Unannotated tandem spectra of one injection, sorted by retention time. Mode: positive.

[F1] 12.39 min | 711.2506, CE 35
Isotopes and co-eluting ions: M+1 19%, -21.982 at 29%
Peak: 367.3708 / 1000
Peak: 536.3338 / 94
Peak: 366.7358 / 88
Peak: 467.8190 / 69
Peak: 364.0748 / 44
Peak: 694.3318 / 39

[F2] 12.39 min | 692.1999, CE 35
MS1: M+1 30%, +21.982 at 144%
Peak: 529.2911 / 1000
Peak: 367.2871 / 689
Peak: 509.4073 / 522
Peak: 368.2222 / 497
Peak: 530.3080 / 249
Peak: 656.0051 / 167
Peak: 347.0685 / 165
Peak: 510.2427 / 155
Peak: 348.2656 / 118
Peak: 345.2100 / 96
Peak: 346.1083 / 66
Peak: 349.9747 / 56
Peak: 580.9380 / 52
Peak: 511.6963 / 49

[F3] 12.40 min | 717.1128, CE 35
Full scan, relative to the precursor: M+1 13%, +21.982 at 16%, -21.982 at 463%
Peak: 370.1135 / 1000
Peak: 369.0999 / 90
Peak: 392.1788 / 31

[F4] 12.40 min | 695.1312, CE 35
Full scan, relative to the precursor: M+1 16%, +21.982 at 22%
Peak: 348.1266 / 1000
Peak: 349.1854 / 425
Peak: 370.2213 / 73
Peak: 371.2026 / 50
Peak: 660.4922 / 25

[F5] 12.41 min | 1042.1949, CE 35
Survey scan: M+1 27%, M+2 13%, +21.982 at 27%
Peak: 694.9662 / 1000
Peak: 630.1045 / 937
Peak: 931.2421 / 512
Peak: 307.6703 / 185

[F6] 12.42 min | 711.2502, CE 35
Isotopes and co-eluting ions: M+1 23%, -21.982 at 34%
Peak: 367.2700 / 1000
Peak: 363.0630 / 37
Peak: 362.2885 / 31
Peak: 387.2186 / 20

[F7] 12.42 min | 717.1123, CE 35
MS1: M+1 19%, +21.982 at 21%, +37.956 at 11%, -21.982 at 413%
Peak: 370.1270 / 1000
Peak: 369.3120 / 156
Peak: 367.3098 / 53
Peak: 368.3295 / 49
Peak: 392.2145 / 41

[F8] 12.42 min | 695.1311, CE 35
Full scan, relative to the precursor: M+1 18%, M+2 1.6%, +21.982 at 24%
Peak: 348.0694 / 1000
Peak: 349.1811 / 306
Peak: 370.1320 / 38
Peak: 351.1251 / 37

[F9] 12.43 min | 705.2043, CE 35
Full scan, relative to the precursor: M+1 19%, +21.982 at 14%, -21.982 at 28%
Peak: 367.2015 / 1000
Peak: 361.3167 / 84
Peak: 545.3423 / 62
Peak: 651.1161 / 55
Peak: 607.0410 / 49
Peak: 543.3090 / 47
Peak: 629.2695 / 37
Peak: 594.8642 / 34
Peak: 590.2170 / 32
Peak: 528.5407 / 30
Peak: 460.7689 / 30
Peak: 517.3031 / 25
Peak: 254.2553 / 24
Peak: 523.2161 / 23

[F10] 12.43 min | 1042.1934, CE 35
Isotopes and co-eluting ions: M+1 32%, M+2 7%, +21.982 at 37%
Peak: 717.4816 / 1000
Peak: 516.1930 / 681
Peak: 790.3860 / 576
Peak: 776.6856 / 552
Peak: 835.2374 / 433
Peak: 891.3127 / 286
Peak: 695.3398 / 276
Peak: 662.6517 / 222
Peak: 698.1875 / 100

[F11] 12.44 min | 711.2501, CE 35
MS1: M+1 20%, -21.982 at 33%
Peak: 367.2477 / 1000
Peak: 363.0626 / 51
Peak: 364.1243 / 48
Peak: 368.3956 / 26

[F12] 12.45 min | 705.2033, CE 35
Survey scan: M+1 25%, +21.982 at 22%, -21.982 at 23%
Peak: 367.2404 / 1000
Peak: 647.2172 / 165
Peak: 650.4543 / 96
Peak: 695.5565 / 85
Peak: 543.1122 / 46
Peak: 669.1570 / 38
Peak: 574.3925 / 32
Peak: 358.3717 / 32
Peak: 661.7115 / 30
Peak: 589.2680 / 28
Peak: 206.8557 / 25
Peak: 648.5341 / 21

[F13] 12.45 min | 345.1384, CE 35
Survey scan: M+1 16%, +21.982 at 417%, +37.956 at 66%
Peak: 183.0892 / 1000
Peak: 271.3162 / 273
Peak: 327.2870 / 188
Peak: 227.0590 / 160
Peak: 310.1602 / 143
Peak: 165.1787 / 130
Peak: 226.1833 / 106
Peak: 126.8624 / 92
Peak: 212.8091 / 65
Peak: 235.1582 / 64
Peak: 213.8328 / 57
Peak: 172.8191 / 37
Peak: 147.0991 / 29
Peak: 302.8646 / 23

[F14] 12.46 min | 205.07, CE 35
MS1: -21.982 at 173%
Peak: 187.0997 / 1000
Peak: 71.9665 / 481
Peak: 158.9859 / 33
Peak: 169.0245 / 25

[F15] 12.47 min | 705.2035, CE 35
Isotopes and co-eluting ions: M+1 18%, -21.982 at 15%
Peak: 367.2466 / 1000
Peak: 647.6064 / 128
Peak: 543.0388 / 74
Peak: 489.4762 / 61
Peak: 696.2737 / 44
Peak: 666.8922 / 35
Peak: 361.1909 / 31
Peak: 687.3583 / 30
Peak: 357.9135 / 29
Peak: 458.3941 / 26
Peak: 625.0829 / 21

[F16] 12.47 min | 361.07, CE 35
Peak: 199.0104 / 1000
Peak: 185.0011 / 47

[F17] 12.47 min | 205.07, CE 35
Peak: 187.0298 / 1000
Peak: 71.9130 / 569
Peak: 177.1095 / 31

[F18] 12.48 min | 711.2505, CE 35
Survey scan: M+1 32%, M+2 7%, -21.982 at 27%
Peak: 368.1915 / 1000
Peak: 350.0302 / 624
Peak: 367.2628 / 514
Peak: 370.0809 / 98
Peak: 365.2268 / 57
Peak: 673.9787 / 57
Peak: 386.3637 / 44
Peak: 526.5394 / 29
Peak: 692.0325 / 27

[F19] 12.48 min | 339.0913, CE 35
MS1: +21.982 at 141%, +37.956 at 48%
Peak: 321.1787 / 1000
Peak: 322.1484 / 369
Peak: 274.2437 / 245
Peak: 304.0945 / 150
Peak: 265.3276 / 123
Peak: 211.1291 / 120
Peak: 330.0837 / 105
Peak: 237.2938 / 89
Peak: 272.2616 / 77
Peak: 280.2093 / 59
Peak: 217.8221 / 55
Peak: 210.1375 / 48
Peak: 214.2318 / 48
Peak: 292.0554 / 43

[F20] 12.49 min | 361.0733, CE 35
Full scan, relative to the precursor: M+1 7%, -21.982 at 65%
Peak: 199.0291 / 1000
Peak: 185.0531 / 66

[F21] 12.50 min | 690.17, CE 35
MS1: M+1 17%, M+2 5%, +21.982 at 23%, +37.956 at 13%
Peak: 346.0839 / 1000
Peak: 529.3206 / 117
Peak: 367.3291 / 102
Peak: 509.2583 / 55
Peak: 527.3650 / 40
Peak: 328.1683 / 26
Peak: 616.3557 / 22
Peak: 226.1349 / 22

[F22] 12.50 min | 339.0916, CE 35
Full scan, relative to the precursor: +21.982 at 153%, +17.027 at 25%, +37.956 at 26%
Peak: 177.0174 / 1000
Peak: 321.2748 / 521
Peak: 218.7472 / 494
Peak: 281.0750 / 451
Peak: 322.0692 / 307
Peak: 221.1758 / 300
Peak: 320.3571 / 295
Peak: 192.1409 / 218
Peak: 140.9227 / 137
Peak: 170.9446 / 134
Peak: 109.9023 / 117
Peak: 208.2125 / 116
Peak: 229.2548 / 71
Peak: 303.0891 / 67

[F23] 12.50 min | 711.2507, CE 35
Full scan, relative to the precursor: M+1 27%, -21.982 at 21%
Peak: 368.2002 / 1000
Peak: 350.0823 / 786
Peak: 365.2463 / 112
Peak: 676.2850 / 91
Peak: 348.0024 / 73
Peak: 527.3167 / 48
Peak: 207.0773 / 45
Peak: 574.4391 / 39
Peak: 665.9874 / 34
Peak: 597.4156 / 32
Peak: 209.0227 / 32
Peak: 205.1827 / 28
Peak: 370.1002 / 27

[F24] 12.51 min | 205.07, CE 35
Peak: 186.9915 / 1000
Peak: 71.9504 / 507
Peak: 176.9599 / 67
Peak: 189.1006 / 26

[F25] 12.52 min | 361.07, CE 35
Peak: 198.9480 / 1000
Peak: 184.9924 / 51

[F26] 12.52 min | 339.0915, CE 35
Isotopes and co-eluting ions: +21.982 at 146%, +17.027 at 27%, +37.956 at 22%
Peak: 176.8607 / 1000
Peak: 321.2051 / 515
Peak: 302.8329 / 500
Peak: 330.3568 / 485
Peak: 322.0594 / 219
Peak: 221.0497 / 193
Peak: 184.8470 / 146
Peak: 136.0570 / 141
Peak: 140.9369 / 133
Peak: 127.0426 / 115
Peak: 310.1620 / 109
Peak: 264.1715 / 54
Peak: 237.0759 / 30
Peak: 279.3409 / 30

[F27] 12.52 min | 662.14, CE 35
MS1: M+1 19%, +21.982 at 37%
Peak: 324.1360 / 1000
Peak: 432.5197 / 86
Peak: 546.3731 / 38
Peak: 318.3869 / 36
Peak: 565.1650 / 27
Peak: 278.0940 / 24

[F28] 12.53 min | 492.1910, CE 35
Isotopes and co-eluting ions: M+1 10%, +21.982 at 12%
Peak: 148.0672 / 1000
Peak: 360.9868 / 343
Peak: 344.9410 / 190
Peak: 183.0642 / 178
Peak: 154.0415 / 176
Peak: 475.4333 / 72
Peak: 474.3428 / 67
Peak: 298.1519 / 61
Peak: 167.7933 / 53
Peak: 367.2057 / 52
Peak: 473.1448 / 51
Peak: 369.2424 / 49
Peak: 276.2695 / 48
Peak: 363.3233 / 44

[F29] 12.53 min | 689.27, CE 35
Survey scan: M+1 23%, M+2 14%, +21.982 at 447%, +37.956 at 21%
Peak: 527.3156 / 1000
Peak: 625.4435 / 485
Peak: 617.0219 / 430
Peak: 616.1821 / 387
Peak: 680.1686 / 372
Peak: 351.2123 / 348
Peak: 347.1842 / 335
Peak: 509.3268 / 316
Peak: 342.1343 / 291
Peak: 671.3797 / 281
Peak: 591.1632 / 275
Peak: 365.3537 / 222
Peak: 383.2200 / 207
Peak: 653.0881 / 201

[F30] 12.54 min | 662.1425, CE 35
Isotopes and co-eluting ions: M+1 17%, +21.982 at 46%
Peak: 324.0302 / 1000
Peak: 225.9641 / 82
Peak: 500.1188 / 72
Peak: 468.4064 / 70
Peak: 547.4971 / 70
Peak: 412.8773 / 50
Peak: 631.1395 / 48
Peak: 631.8736 / 34
Peak: 586.2933 / 31
Peak: 564.1324 / 29
Peak: 370.0876 / 29
Peak: 492.9603 / 21
Peak: 626.9748 / 21

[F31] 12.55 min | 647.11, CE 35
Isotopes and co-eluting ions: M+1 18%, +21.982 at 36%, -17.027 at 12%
Peak: 629.0338 / 1000
Peak: 323.9106 / 194
Peak: 434.8013 / 95
Peak: 527.6961 / 53
Peak: 305.9678 / 51
Peak: 226.0367 / 45
Peak: 464.7731 / 44
Peak: 629.7039 / 22
Peak: 435.4134 / 20

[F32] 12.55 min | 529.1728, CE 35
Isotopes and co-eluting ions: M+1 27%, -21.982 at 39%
Peak: 367.1497 / 1000
Peak: 347.1796 / 396
Peak: 368.1470 / 77
Peak: 204.9702 / 47

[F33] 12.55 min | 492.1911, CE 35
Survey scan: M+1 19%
Peak: 147.8769 / 1000
Peak: 345.0288 / 247
Peak: 361.0294 / 173
Peak: 474.3078 / 158
Peak: 456.1055 / 147
Peak: 154.0319 / 136
Peak: 394.2405 / 125
Peak: 345.7944 / 109
Peak: 475.1836 / 109
Peak: 483.0010 / 106
Peak: 483.9156 / 94
Peak: 457.0740 / 93
Peak: 183.1408 / 76
Peak: 212.0423 / 67

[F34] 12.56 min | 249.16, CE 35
Peak: 117.9428 / 1000
Peak: 231.0237 / 67
Peak: 219.1059 / 35
Peak: 172.9551 / 29

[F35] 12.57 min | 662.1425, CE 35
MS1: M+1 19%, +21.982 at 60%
Peak: 324.0244 / 1000
Peak: 414.1305 / 127
Peak: 643.8395 / 98
Peak: 383.9833 / 97
Peak: 479.8532 / 64
Peak: 436.1506 / 61
Peak: 339.2388 / 48
Peak: 548.3993 / 46
Peak: 530.5998 / 42
Peak: 367.2238 / 42
Peak: 318.1435 / 38
Peak: 441.1245 / 36
Peak: 564.1666 / 32
Peak: 540.8328 / 28

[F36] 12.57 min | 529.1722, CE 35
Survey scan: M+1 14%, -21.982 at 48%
Peak: 367.2528 / 1000
Peak: 347.1215 / 414
Peak: 205.0280 / 61
Peak: 368.2450 / 48

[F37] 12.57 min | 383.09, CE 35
Peak: 323.0699 / 1000
Peak: 202.8548 / 56
Peak: 365.3136 / 35
Peak: 265.0909 / 28

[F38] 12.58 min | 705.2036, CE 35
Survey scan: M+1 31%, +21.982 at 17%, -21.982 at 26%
Peak: 368.0944 / 1000
Peak: 367.2062 / 567
Peak: 350.0237 / 477
Peak: 687.9929 / 146
Peak: 679.3157 / 77
Peak: 361.1779 / 74
Peak: 559.1773 / 69
Peak: 648.0219 / 50
Peak: 362.0383 / 49
Peak: 366.2317 / 36
Peak: 688.7271 / 31
Peak: 642.9842 / 28
Peak: 485.1024 / 27
Peak: 387.1579 / 26

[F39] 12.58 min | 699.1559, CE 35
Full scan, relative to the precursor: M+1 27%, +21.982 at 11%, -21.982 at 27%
Peak: 361.1172 / 1000
Peak: 663.1679 / 60
Peak: 639.4401 / 54
Peak: 529.9218 / 47
Peak: 523.3960 / 46
Peak: 529.1819 / 36
Peak: 517.0814 / 35
Peak: 352.3885 / 29
Peak: 497.9396 / 28
Peak: 480.8199 / 28
Peak: 259.0668 / 25
Peak: 509.3589 / 24

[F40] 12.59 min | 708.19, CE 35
Peak: 361.2170 / 1000
Peak: 364.2430 / 815
Peak: 385.2918 / 324
Peak: 556.3351 / 278
Peak: 690.0580 / 242
Peak: 669.9944 / 239
Peak: 369.1515 / 165
Peak: 686.5573 / 116
Peak: 369.9774 / 112

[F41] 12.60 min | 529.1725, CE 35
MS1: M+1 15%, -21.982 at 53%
Peak: 367.1631 / 1000
Peak: 347.1164 / 375
Peak: 205.1292 / 76
Peak: 368.2067 / 73
Peak: 511.0325 / 37
Peak: 348.1835 / 31

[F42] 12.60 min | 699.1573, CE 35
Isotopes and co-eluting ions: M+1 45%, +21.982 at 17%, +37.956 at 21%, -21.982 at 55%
Peak: 361.1620 / 1000
Peak: 529.3090 / 140
Peak: 354.0360 / 60
Peak: 530.4143 / 43
Peak: 573.2523 / 35
Peak: 585.1552 / 29
Peak: 596.2284 / 27
Peak: 355.2391 / 26
Peak: 536.0359 / 26
Peak: 370.0084 / 26
Peak: 639.2636 / 23

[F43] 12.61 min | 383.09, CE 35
Peak: 323.0305 / 1000
Peak: 265.0606 / 51
Peak: 346.9246 / 43
Peak: 205.0888 / 42
Peak: 292.6809 / 40
Peak: 365.2451 / 37
Peak: 202.9792 / 27
Peak: 224.7858 / 25

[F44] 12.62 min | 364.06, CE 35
Peak: 151.9519 / 1000
Peak: 135.0164 / 41
Peak: 248.0599 / 31

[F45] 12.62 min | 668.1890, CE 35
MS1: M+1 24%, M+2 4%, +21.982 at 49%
Peak: 324.0446 / 1000
Peak: 408.0871 / 45
Peak: 570.1245 / 32
Peak: 631.9890 / 20

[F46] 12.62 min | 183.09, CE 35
Peak: 164.9198 / 1000
Peak: 146.9651 / 441
Peak: 128.9216 / 106

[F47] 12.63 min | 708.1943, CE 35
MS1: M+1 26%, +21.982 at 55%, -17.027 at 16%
Peak: 364.0646 / 1000
Peak: 361.2074 / 599
Peak: 370.0653 / 254
Peak: 384.0902 / 89
Peak: 639.4030 / 56
Peak: 610.2487 / 52
Peak: 383.3468 / 48
Peak: 367.3936 / 46
Peak: 368.1689 / 42
Peak: 384.9902 / 39
Peak: 686.4236 / 32
Peak: 579.7831 / 31
Peak: 690.7088 / 31
Peak: 671.8005 / 28

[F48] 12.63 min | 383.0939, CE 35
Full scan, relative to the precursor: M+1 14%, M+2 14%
Peak: 323.0321 / 1000
Peak: 265.0136 / 76
Peak: 202.8948 / 65
Peak: 225.0197 / 64
Peak: 365.1843 / 62
Peak: 371.8673 / 40
Peak: 205.0866 / 39
Peak: 346.7683 / 31

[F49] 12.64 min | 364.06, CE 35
Peak: 151.9361 / 1000
Peak: 135.1070 / 29

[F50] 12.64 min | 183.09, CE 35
Peak: 164.9124 / 1000
Peak: 146.8451 / 491
Peak: 128.8894 / 103

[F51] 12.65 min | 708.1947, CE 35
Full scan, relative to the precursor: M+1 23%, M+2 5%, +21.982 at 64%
Peak: 364.0449 / 1000
Peak: 361.0408 / 463
Peak: 370.0217 / 297
Peak: 609.5666 / 74
Peak: 383.1008 / 61
Peak: 368.2538 / 50
Peak: 610.3329 / 47
Peak: 369.1270 / 44
Peak: 366.9619 / 42
Peak: 672.2256 / 40
Peak: 618.1717 / 38
Peak: 393.1652 / 37
Peak: 690.0719 / 37
Peak: 597.4413 / 34

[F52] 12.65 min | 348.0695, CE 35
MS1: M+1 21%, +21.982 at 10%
Peak: 137.0501 / 1000
Peak: 135.9308 / 296
Peak: 233.0159 / 290
Peak: 118.9549 / 111
Peak: 203.0766 / 81
Peak: 330.1233 / 28
Peak: 331.1217 / 25
Peak: 110.0085 / 20

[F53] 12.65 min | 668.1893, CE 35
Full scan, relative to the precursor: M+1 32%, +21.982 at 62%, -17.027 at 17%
Peak: 324.0275 / 1000
Peak: 588.0411 / 164
Peak: 651.2421 / 148
Peak: 624.2682 / 120
Peak: 486.3513 / 108
Peak: 348.6846 / 102
Peak: 409.0048 / 92
Peak: 494.5518 / 91
Peak: 305.1746 / 90
Peak: 649.9730 / 64
Peak: 226.0394 / 63
Peak: 570.2983 / 35
Peak: 319.9298 / 34
Peak: 239.0453 / 30

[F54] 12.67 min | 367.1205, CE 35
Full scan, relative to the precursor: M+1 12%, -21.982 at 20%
Peak: 205.0887 / 1000

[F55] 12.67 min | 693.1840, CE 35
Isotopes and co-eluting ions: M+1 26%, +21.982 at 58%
Peak: 349.0725 / 1000
Peak: 529.3383 / 81
Peak: 531.4360 / 45
Peak: 367.2411 / 44
Peak: 510.9686 / 33
Peak: 523.4741 / 32
Peak: 481.0607 / 24
Peak: 506.9476 / 23
Peak: 675.1286 / 21

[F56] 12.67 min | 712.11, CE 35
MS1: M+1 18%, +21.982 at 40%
Peak: 364.0536 / 1000
Peak: 367.1931 / 323
Peak: 499.9708 / 153
Peak: 349.1288 / 109
Peak: 348.1169 / 36
Peak: 368.1963 / 25
Peak: 350.1922 / 22

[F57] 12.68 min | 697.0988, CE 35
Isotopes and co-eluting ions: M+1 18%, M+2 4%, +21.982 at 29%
Peak: 349.1071 / 1000
Peak: 348.3339 / 229
Peak: 560.9528 / 194
Peak: 484.8544 / 133

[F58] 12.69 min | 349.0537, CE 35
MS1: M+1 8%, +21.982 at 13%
Peak: 136.9890 / 1000
Peak: 233.0455 / 197
Peak: 118.9427 / 82
Peak: 109.9033 / 29

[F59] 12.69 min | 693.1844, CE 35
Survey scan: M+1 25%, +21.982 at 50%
Peak: 348.9623 / 1000
Peak: 530.3762 / 47
Peak: 233.0479 / 30

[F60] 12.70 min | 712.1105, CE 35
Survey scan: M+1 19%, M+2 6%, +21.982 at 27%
Peak: 364.0439 / 1000
Peak: 367.2275 / 244
Peak: 500.0009 / 120
Peak: 349.1416 / 107
Peak: 348.3931 / 37
Peak: 575.7515 / 25
Peak: 560.9932 / 24

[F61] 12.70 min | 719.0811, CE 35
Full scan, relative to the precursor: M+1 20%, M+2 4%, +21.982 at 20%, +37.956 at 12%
Peak: 371.1294 / 1000
Peak: 235.0668 / 20

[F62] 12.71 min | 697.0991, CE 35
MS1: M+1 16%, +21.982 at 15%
Peak: 349.0593 / 1000
Peak: 561.0507 / 192
Peak: 484.8608 / 114
Peak: 348.4317 / 101
Peak: 560.3827 / 51
Peak: 233.0195 / 30

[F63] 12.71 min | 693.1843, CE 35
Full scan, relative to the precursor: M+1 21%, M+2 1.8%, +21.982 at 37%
Peak: 348.9978 / 1000
Peak: 232.9524 / 32
Peak: 530.1909 / 26

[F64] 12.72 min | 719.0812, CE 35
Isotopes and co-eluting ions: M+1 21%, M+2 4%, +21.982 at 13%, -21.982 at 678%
Peak: 371.1415 / 1000
Peak: 235.0853 / 22

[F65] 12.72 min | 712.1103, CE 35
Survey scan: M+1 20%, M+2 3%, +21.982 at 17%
Peak: 364.1223 / 1000
Peak: 367.1703 / 167
Peak: 499.8865 / 128
Peak: 349.0967 / 94
Peak: 576.0630 / 36

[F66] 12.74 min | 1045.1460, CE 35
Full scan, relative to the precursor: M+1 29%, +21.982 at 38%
Peak: 697.0163 / 1000
Peak: 695.5822 / 56
Peak: 485.0060 / 51
Peak: 561.1453 / 31
Peak: 560.4182 / 30

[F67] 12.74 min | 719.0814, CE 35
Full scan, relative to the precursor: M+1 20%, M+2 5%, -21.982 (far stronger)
Peak: 371.0620 / 1000
Peak: 234.9786 / 30

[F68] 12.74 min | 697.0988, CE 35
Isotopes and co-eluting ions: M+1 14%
Peak: 351.1084 / 1000
Peak: 348.9498 / 987
Peak: 350.0458 / 615
Peak: 562.9917 / 265
Peak: 486.9501 / 204
Peak: 562.1712 / 202
Peak: 484.9055 / 64
Peak: 485.8147 / 39
Peak: 560.8062 / 35
Peak: 371.1530 / 29

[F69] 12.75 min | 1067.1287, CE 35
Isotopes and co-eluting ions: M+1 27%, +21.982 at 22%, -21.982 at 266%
Peak: 719.0612 / 1000
Peak: 371.0300 / 47

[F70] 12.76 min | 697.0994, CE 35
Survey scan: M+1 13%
Peak: 348.9902 / 1000
Peak: 560.8156 / 244
Peak: 484.7936 / 136
Peak: 350.0262 / 56

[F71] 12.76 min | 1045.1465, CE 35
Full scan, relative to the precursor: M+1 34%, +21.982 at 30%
Peak: 697.0546 / 1000
Peak: 349.0005 / 42
Peak: 560.7495 / 39
Peak: 697.9058 / 31
Peak: 901.5328 / 24

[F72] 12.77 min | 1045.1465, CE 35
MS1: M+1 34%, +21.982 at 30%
Peak: 697.0361 / 1000
Peak: 698.0477 / 893
Peak: 349.0463 / 313
Peak: 485.8792 / 105
Peak: 305.0374 / 71
Peak: 813.7827 / 67
Peak: 603.2030 / 60
Peak: 561.1959 / 50
Peak: 1028.3694 / 40

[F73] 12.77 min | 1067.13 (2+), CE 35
Peak: 719.1220 / 1000
Peak: 1927.6053 / 417
Peak: 1994.4545 / 334
Peak: 1950.7294 / 324
Peak: 1989.4841 / 312
Peak: 1984.6711 / 303
Peak: 1856.7953 / 297
Peak: 1828.9979 / 292
Peak: 1979.5432 / 279
Peak: 1992.5819 / 235
Peak: 1956.3978 / 183
Peak: 1971.0802 / 182
Peak: 1983.5057 / 171
Peak: 1908.4464 / 170

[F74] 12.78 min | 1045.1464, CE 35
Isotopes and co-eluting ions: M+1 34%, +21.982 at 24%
Peak: 697.1763 / 1000
Peak: 696.5623 / 266
Peak: 349.0983 / 66
Peak: 560.7020 / 32

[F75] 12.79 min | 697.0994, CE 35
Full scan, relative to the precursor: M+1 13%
Peak: 349.0454 / 1000
Peak: 350.0497 / 728
Peak: 561.9141 / 261
Peak: 350.9891 / 257
Peak: 485.8763 / 199
Peak: 560.9123 / 103
Peak: 563.0579 / 94
Peak: 484.9119 / 64
Peak: 486.8989 / 33
Peak: 234.1715 / 27
Peak: 233.1729 / 24

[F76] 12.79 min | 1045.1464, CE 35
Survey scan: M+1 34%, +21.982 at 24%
Peak: 697.0872 / 1000
Peak: 698.0920 / 465
Peak: 484.8977 / 151
Peak: 560.7482 / 71
Peak: 349.1303 / 69
Peak: 909.1055 / 46

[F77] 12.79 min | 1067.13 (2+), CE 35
Peak: 1998.5603 / 1000
Peak: 1954.1121 / 599
Peak: 1976.2869 / 336
Peak: 1930.1183 / 173
Peak: 1931.1879 / 171
Peak: 1964.3580 / 161
Peak: 1958.2521 / 144
Peak: 1957.3969 / 137
Peak: 1882.8649 / 132
Peak: 1965.7279 / 125
Peak: 1853.9396 / 116
Peak: 1890.6051 / 101
Peak: 1918.5712 / 86
Peak: 1982.3322 / 75

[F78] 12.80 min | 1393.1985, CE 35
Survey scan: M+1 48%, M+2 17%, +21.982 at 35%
Peak: 1045.2249 / 1000
Peak: 1129.2896 / 918
Peak: 757.1660 / 756
Peak: 687.3953 / 276

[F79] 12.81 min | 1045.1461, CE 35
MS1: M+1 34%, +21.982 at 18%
Peak: 697.0300 / 1000
Peak: 698.1360 / 291
Peak: 761.8571 / 76
Peak: 349.1346 / 50
Peak: 778.1180 / 36

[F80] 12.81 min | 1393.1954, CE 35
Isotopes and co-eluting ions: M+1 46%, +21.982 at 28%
Peak: 1044.6281 / 1000
Peak: 947.0345 / 167

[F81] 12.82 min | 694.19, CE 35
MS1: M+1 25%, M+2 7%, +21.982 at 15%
Peak: 350.1218 / 1000
Peak: 348.9445 / 825
Peak: 675.8309 / 137
Peak: 371.2701 / 87
Peak: 379.0408 / 70
Peak: 577.3248 / 52
Peak: 346.1809 / 38
Peak: 658.3765 / 34
Peak: 442.4290 / 27
Peak: 676.4982 / 23
Peak: 232.9486 / 20

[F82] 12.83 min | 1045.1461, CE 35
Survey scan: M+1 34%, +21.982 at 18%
Peak: 698.0149 / 1000
Peak: 699.1681 / 663
Peak: 697.0364 / 274
Peak: 862.4714 / 263
Peak: 837.7502 / 138

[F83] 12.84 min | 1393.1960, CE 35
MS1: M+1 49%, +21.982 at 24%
Peak: 1110.7759 / 1000
Peak: 696.6901 / 232
Peak: 396.7109 / 170
Peak: 1031.2253 / 129

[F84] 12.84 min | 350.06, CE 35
Peak: 136.9132 / 1000
Peak: 137.9324 / 798
Peak: 234.1196 / 256
Peak: 232.9568 / 133
Peak: 119.0174 / 80
Peak: 120.0462 / 49
Peak: 110.0204 / 34

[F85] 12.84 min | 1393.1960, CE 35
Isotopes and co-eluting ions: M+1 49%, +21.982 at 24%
Peak: 1044.6409 / 1000
Peak: 697.0844 / 832
Peak: 1045.2898 / 102

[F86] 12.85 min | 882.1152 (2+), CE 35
Peak: 1759.0458 / 1000
Peak: 707.6653 / 385
Peak: 534.2588 / 378
Peak: 614.1791 / 215
Peak: 1633.7765 / 153
Peak: 1693.0876 / 129
Peak: 1198.3811 / 114
Peak: 1739.4377 / 102
Peak: 1741.0189 / 70
Peak: 1630.7924 / 66
Peak: 1581.0927 / 61
Peak: 1594.6263 / 52
Peak: 332.2853 / 48
Peak: 1730.6578 / 47

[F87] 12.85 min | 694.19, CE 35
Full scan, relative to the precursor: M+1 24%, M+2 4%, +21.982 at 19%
Peak: 348.9576 / 1000
Peak: 349.9877 / 505
Peak: 346.2613 / 81
Peak: 676.1271 / 74
Peak: 684.4642 / 69
Peak: 635.5041 / 55
Peak: 402.7493 / 40
Peak: 651.3555 / 31
Peak: 529.2088 / 22

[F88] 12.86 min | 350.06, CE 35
Peak: 136.9820 / 1000
Peak: 137.9685 / 826
Peak: 234.0161 / 327
Peak: 119.0459 / 99
Peak: 233.0543 / 66
Peak: 120.0085 / 40
Peak: 109.8733 / 36

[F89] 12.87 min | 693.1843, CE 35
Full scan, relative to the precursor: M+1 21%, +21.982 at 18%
Peak: 349.0648 / 1000
Peak: 350.0884 / 459
Peak: 673.1600 / 143
Peak: 345.7510 / 72
Peak: 328.0494 / 72
Peak: 368.0676 / 30
Peak: 676.1140 / 28
Peak: 509.4050 / 25

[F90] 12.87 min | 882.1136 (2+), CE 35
Peak: 534.1808 / 1000
Peak: 1681.0808 / 929
Peak: 996.7190 / 718
Peak: 532.9882 / 470
Peak: 1603.1882 / 464
Peak: 864.8172 / 460
Peak: 1741.5997 / 196
Peak: 1718.8728 / 155
Peak: 1084.3193 / 152
Peak: 1696.6844 / 120
Peak: 1738.9783 / 94
Peak: 1757.4222 / 86
Peak: 1658.4642 / 86
Peak: 1559.5150 / 80

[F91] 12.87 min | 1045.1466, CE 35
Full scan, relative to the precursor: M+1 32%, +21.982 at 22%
Peak: 698.2145 / 1000
Peak: 699.0961 / 969
Peak: 862.4473 / 464
Peak: 485.0221 / 304
Peak: 323.6939 / 119
Peak: 592.4336 / 76
Peak: 349.1206 / 55

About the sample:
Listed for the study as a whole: food metagenome, blank sample
Mass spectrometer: LTQ-FT (Thermo Fisher Scientific)
Sample: food: Pork hum; organism: food metagenome
Title: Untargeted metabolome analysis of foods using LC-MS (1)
